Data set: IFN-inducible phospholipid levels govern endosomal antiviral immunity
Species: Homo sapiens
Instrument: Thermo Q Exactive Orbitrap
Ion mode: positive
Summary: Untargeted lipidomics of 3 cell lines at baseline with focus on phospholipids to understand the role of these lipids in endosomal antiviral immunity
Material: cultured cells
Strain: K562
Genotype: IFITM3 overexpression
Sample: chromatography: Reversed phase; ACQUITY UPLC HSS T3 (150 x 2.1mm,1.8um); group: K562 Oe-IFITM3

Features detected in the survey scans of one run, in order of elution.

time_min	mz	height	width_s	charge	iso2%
7.38	225.149	7.4e3	11	-	-
7.38	490.374	7.0e3	8	-	-
7.38	286.249	6.1e3	4	-	-
7.40	681.494	3.4e4	5	2	-
7.40	179.176	8.2e3	73	-	-
7.40	551.355	7.4e3	9	-	-
7.40	600.467	7.0e3	25	-	-
7.40	285.226	6.4e3	7	-	-
7.41	510.437	6.9e4	5	1	-
7.41	349.238	1.2e4	16	-	-
7.41	223.169	8.8e3	396	-	-
7.41	302.905	8.7e3	31	-	-
7.41	196.181	7.7e3	20	-	-
7.41	247.004	6.9e3	13	-	-
7.41	216.091	6.8e3	13	-	-
7.41	265.276	6.6e3	9	-	-
7.41	189.139	6.6e3	18	-	-
7.41	302.974	6.4e3	13	-	-
7.41	260.928	6.3e3	7	-	-
7.41	332.894	6.2e3	5	-	-
7.43	516.966	6.7e3	18	-	-
7.43	163.123	6.5e3	9	-	-
7.44	659.482	5.0e4	5	2	-
7.44	411.321	6.6e3	7	-	-
7.46	430.389	8.8e4	7	1	-
7.46	127.128	1.3e4	36	-	-
7.46	700.557	1.2e4	4	-	-
7.46	272.186	7.2e3	25	-	-
7.46	183.194	6.6e3	5	-	-
7.46	166.123	6.5e3	9	-	-
7.47	385.379	1.3e4	13	-	-
7.47	167.118	7.5e3	9	-	-
7.47	266.244	6.5e3	5	-	-
7.49	637.468	3.8e4	4	2	-
7.50	460.364	2.4e4	8	-	-
7.50	374.363	8.5e3	4	-	-
7.50	237.137	7.8e3	18	-	-
7.50	157.097	6.9e3	16	-	-
7.52	425.326	1.2e4	7	-	-
7.52	465.319	1.1e4	14	-	-
7.52	501.391	9.3e3	11	-	-
7.52	363.955	8.3e3	23	-	-
7.53	615.455	5.2e4	5	2	-
7.53	466.411	3.4e4	5	1	-
7.53	393.298	2.4e4	6	-	-
7.53	471.366	1.8e4	4	-	-
7.53	656.531	1.4e4	5	-	-
7.53	413.363	1.4e4	6	-	-
7.53	716.529	1.3e4	4	-	-
7.53	507.437	1.2e4	4	-	-
7.53	344.985	7.3e3	20	-	-
7.53	234.218	6.7e3	17	-	-
7.55	543.400	1.1e4	37	-	-
7.55	372.319	9.1e3	22	-	-
7.56	273.167	9.5e3	29	-	-
7.56	132.155	8.1e3	9	-	-
7.56	230.140	7.7e3	9	-	-
7.56	206.992	6.6e3	14	-	-
7.56	224.026	6.1e3	7	-	-
7.58	593.442	4.0e4	5	2	-
7.58	249.243	1.1e4	16	-	-
7.58	265.216	9.8e3	373	-	-
7.58	197.194	9.1e3	14	-	-
7.59	473.431	5.4e4	5	1	-
7.59	226.180	4.3e4	5	-	-
7.59	424.282	3.0e4	5	-	-
7.59	487.447	2.2e4	4	-	-
7.59	175.148	1.9e4	5	-	-
7.59	308.295	1.6e4	6	-	-
7.59	193.159	1.6e4	7	-	-
7.59	173.133	1.5e4	4	-	-
7.59	210.185	8.9e3	6	-	-
7.59	169.164	8.3e3	11	-	-
7.59	362.957	6.7e3	20	-	-
7.61	155.148	2.8e4	43	-	-
7.61	209.154	2.5e4	7	-	-
7.61	270.243	2.1e4	7	-	-
7.61	191.143	1.3e4	5	-	-
7.61	132.096	1.1e4	161	-	-
7.61	311.295	9.9e3	38	-	-
7.61	285.225	7.4e3	22	-	-
7.61	177.139	7.3e3	6	-	-
7.62	571.429	4.4e4	5	2	-
7.62	612.504	1.8e4	5	-	-
7.62	1124.824	1.0e4	4	-	-
7.62	229.180	8.8e3	5	-	-
7.62	208.170	7.3e3	4	-	-
7.62	500.377	6.2e3	9	-	-
7.62	282.950	5.9e3	7	-	-
7.64	463.411	1.6e4	5	-	-
7.64	134.145	1.5e4	262	-	-
7.64	140.126	1.2e4	329	-	-
7.64	551.355	9.2e3	73	-	-
7.65	422.384	2.2e4	5	-	-
7.65	164.128	1.1e4	200	-	-
7.65	341.305	1.1e4	36	-	-
7.65	155.208	8.1e3	66	-	-
7.65	178.159	6.2e3	5	-	-
7.67	549.416	3.7e4	4	2	-
7.67	162.128	1.9e4	483	-	-
7.67	182.165	8.4e3	60	-	-
7.67	196.181	7.6e3	36	-	-
7.67	225.149	6.6e3	14	-	-
7.68	1080.797	1.4e4	5	-	-
7.68	210.197	8.3e3	11	-	-
7.68	127.119	7.4e3	5	-	-
7.68	156.102	6.4e3	5	-	-
7.70	155.148	2.8e4	25	-	-
7.70	141.186	6.8e3	36	-	-
7.70	263.237	6.7e3	9	-	-
7.71	132.133	3.6e4	27	-	-
7.71	568.478	1.6e4	5	-	-
7.71	252.228	9.2e3	45	-	-
7.71	332.894	8.9e3	7	-	-
7.71	144.102	8.8e3	27	-	-
7.71	302.945	8.8e3	28	-	-
7.71	129.111	7.5e3	28	-	-
7.73	134.100	3.7e4	303	-	-
7.73	527.403	2.9e4	4	2	-
7.73	385.235	1.3e4	11	-	-
7.73	196.189	6.2e3	10	-	-
7.73	283.227	6.0e3	9	-	-
7.74	363.253	5.2e4	13	1	-
7.74	1036.771	1.9e4	4	-	-
7.74	421.306	1.3e4	8	-	-
7.74	260.928	8.4e3	19	-	-
7.74	232.145	7.8e3	18	-	-
7.74	170.118	7.5e3	11	-	-
7.74	183.149	7.1e3	9	-	-
7.76	127.087	6.5e3	14	-	-
7.77	235.249	2.1e4	32	-	-
7.77	992.745	2.0e4	4	1	-
7.77	419.384	1.5e4	4	-	-
7.77	496.900	1.2e4	164	-	-
7.77	187.144	8.0e3	45	-	-
7.77	279.184	6.8e3	7	-	-
7.79	505.390	2.0e4	4	2	-
7.79	253.264	1.1e4	21	-	-
7.79	363.955	6.8e3	9	-	-
7.80	407.313	1.7e4	6	-	-
7.80	385.332	1.6e4	8	-	-
7.80	524.452	1.2e4	4	-	-
7.80	266.244	1.0e4	14	-	-
7.82	132.122	1.1e4	69	-	-
7.83	244.191	9.3e4	5	-	-
7.83	473.432	6.9e4	5	1	-
7.83	250.178	5.8e4	6	-	-
7.83	226.180	4.5e4	6	-	-
7.83	271.227	3.7e4	6	-	-
7.83	487.447	3.5e4	5	-	-
7.83	131.155	3.5e4	285	-	-
7.83	182.191	3.4e4	43	1	-
7.83	209.154	3.3e4	6	-	-
7.83	424.282	3.1e4	5	1	-
7.83	266.173	2.6e4	5	-	-
7.83	270.243	2.5e4	6	-	-
7.83	235.228	2.3e4	32	-	-
7.83	175.148	2.1e4	5	-	-
7.83	163.148	2.0e4	16	-	-
7.83	211.169	2.0e4	7	-	-
7.83	193.159	2.0e4	5	-	-
7.83	221.175	1.7e4	5	-	-
7.83	287.222	1.6e4	4	-	-
7.83	362.303	1.5e4	4	-	-
7.83	173.133	1.4e4	8	-	-
7.83	181.159	1.3e4	7	-	-
7.83	488.394	1.3e4	7	-	-
7.83	191.143	1.2e4	5	-	-
7.83	229.180	1.0e4	5	-	-
7.83	419.277	9.8e3	40	-	-
7.83	223.229	9.1e3	46	-	-
7.83	235.222	8.3e3	29	-	-
7.83	231.075	7.5e3	7	-	-
7.85	399.326	6.2e4	7	1	-
7.85	417.336	2.3e4	7	-	-
7.85	669.221	2.1e4	4	-	-
7.85	439.318	2.1e4	5	-	-
7.85	948.719	2.0e4	5	1	-
7.85	483.377	1.3e4	4	-	-
7.85	381.315	1.1e4	4	-	-
7.85	493.349	1.0e4	16	-	-
7.85	447.347	6.8e3	14	-	-
7.85	318.919	6.1e3	7	-	-
7.86	334.310	1.8e4	11	-	-
7.86	265.956	6.7e3	11	-	-
7.86	192.138	6.6e3	16	-	-
7.88	132.134	2.6e4	23	-	-
7.88	132.181	1.2e4	128	-	-
7.89	904.693	2.6e4	4	1	-
7.89	328.321	1.7e4	5	-	-
7.89	305.157	1.4e4	160	-	-
7.89	216.053	7.7e3	9	-	-
7.89	178.159	6.6e3	7	-	-
7.89	288.254	6.3e3	9	-	-
7.91	388.394	1.2e4	11	-	-
7.91	197.194	1.0e4	9	-	-
7.91	169.164	9.9e3	15	-	-
7.92	183.194	7.8e3	9	-	-
7.92	144.102	6.6e3	25	-	-
7.92	186.168	5.9e3	14	-	-
